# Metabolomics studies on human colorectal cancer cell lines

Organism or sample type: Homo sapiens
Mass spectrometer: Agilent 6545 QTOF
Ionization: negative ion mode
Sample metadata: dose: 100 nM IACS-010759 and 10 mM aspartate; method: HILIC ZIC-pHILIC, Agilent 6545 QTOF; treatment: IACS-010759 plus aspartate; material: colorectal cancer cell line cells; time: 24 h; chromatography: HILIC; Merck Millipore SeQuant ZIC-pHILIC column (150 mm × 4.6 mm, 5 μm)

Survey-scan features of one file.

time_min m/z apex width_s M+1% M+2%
16.62 184.109 4.9e3 20 - -
16.62 199.072 2.8e3 20 - -
16.62 322.089 2.6e3 19 - -
16.62 173.001 2.4e3 8 - -
16.62 481.109 2.3e3 9 - -
16.62 185.074 2.2e3 23 - -
16.63 141.067 4.6e3 22 - -
16.63 123.056 2.1e3 16 - -
16.65 144.081 3.7e3 18 - -
16.65 326.031 2.6e3 7 - -
16.65 547.166 2.1e3 24 - -
16.67 160.007 9.4e3 22 - -
16.67 216.098 3.5e3 24 - -
16.67 242.097 3.0e3 22 - -
16.67 155.098 2.7e3 20 - -
16.67 1125.284 2.6e3 10 57 -
16.68 204.052 4.1e3 18 - -
16.68 111.001 3.2e3 28 - -
16.68 110.985 2.9e3 16 - -
16.68 204.069 2.5e3 20 - -
16.68 331.000 2.3e3 16 - -
16.68 255.080 2.2e3 22 - -
16.68 184.125 2.0e3 22 - -
16.69 262.105 3.0e3 5 - -
16.69 468.152 2.9e3 9 - -
16.69 205.052 2.9e3 54 - -
16.69 217.032 2.8e3 8 - -
16.70 818.205 5.6e3 10 36 -
16.70 130.062 5.5e3 24 - -
16.70 468.127 5.4e3 16 29 -
16.70 533.105 3.3e3 12 - -
16.70 444.996 2.1e3 9 - -
16.70 291.047 2.1e3 7 - -
16.71 796.223 7.4e3 9 37 21
16.71 162.040 6.0e3 12 - -
16.71 840.186 4.4e3 11 36 -
16.71 862.167 2.9e3 11 42 -
16.72 162.023 1.0e4 16 11 -
16.72 206.012 2.9e3 15 - -
16.72 417.210 2.1e3 14 - -
16.72 238.126 2.1e3 19 - -
16.73 382.100 3.2e3 14 - -
16.73 1001.267 2.3e3 10 51 -
16.74 489.141 8.4e3 13 23 -
16.74 511.123 7.6e3 14 - -
16.74 265.082 5.3e3 19 28 -
16.74 133.015 2.9e3 20 - -
16.74 265.101 2.6e3 8 - -
16.76 368.129 4.5e3 14 - -
16.76 295.093 3.6e3 11 - -
16.76 282.034 2.7e3 26 - -
16.76 310.123 2.4e3 18 - -
16.76 176.028 2.1e3 18 - -
16.77 489.166 4.2e3 9 27 -
16.77 383.100 2.3e3 18 - -
16.77 233.038 2.1e3 31 - -
16.78 195.067 5.3e3 16 - -
16.78 157.014 2.3e3 14 - -
16.79 179.072 5.0e3 7 - -
16.79 118.952 3.9e3 19 - -
16.79 694.188 3.4e3 11 - -
16.80 195.051 1.1e4 16 - -
16.80 174.952 5.5e3 9 - -
16.80 180.951 4.5e3 14 - -
16.80 189.037 2.7e3 12 - -
16.80 60.019 2.3e3 100 - -
16.81 115.016 8.1e3 19 - -
16.81 189.033 3.0e3 11 - -
16.81 449.105 2.5e3 14 - -
16.81 183.062 2.5e3 21 - -
16.81 180.967 2.2e3 13 - -
16.82 366.130 6.6e3 24 - -
16.82 122.907 4.6e3 22 - -
16.82 152.027 3.4e3 19 - -
16.82 280.054 2.9e3 9 - -
16.82 244.985 2.4e3 45 - -
16.82 548.188 2.3e3 11 - -
16.83 417.095 9.4e3 27 - -
16.83 280.036 5.4e3 14 - -
16.83 244.032 2.2e3 18 - -
16.85 344.999 2.0e3 30 - -
16.86 147.030 5.0e3 74 - -
16.86 373.081 2.7e3 20 - -
16.86 100.986 2.1e3 19 - -
16.87 122.998 9.5e3 19 - -
16.87 60.994 8.0e3 19 - -
16.87 61.003 4.0e3 19 - -
16.87 226.048 2.4e3 16 - -
16.88 534.158 3.3e3 11 - -
16.88 136.960 2.1e3 18 - -
16.89 174.948 6.8e3 11 - -
16.89 122.921 2.6e3 21 - -
16.89 714.220 2.1e3 8 - -
16.90 123.993 1.0e4 20 - -
16.90 351.093 4.8e3 17 - -
16.90 351.114 2.7e3 11 - -
16.90 154.034 2.3e3 12 - -
16.92 129.019 4.5e3 26 - -
16.92 695.241 2.2e3 12 - -
16.92 1006.999 2.1e3 163 - -
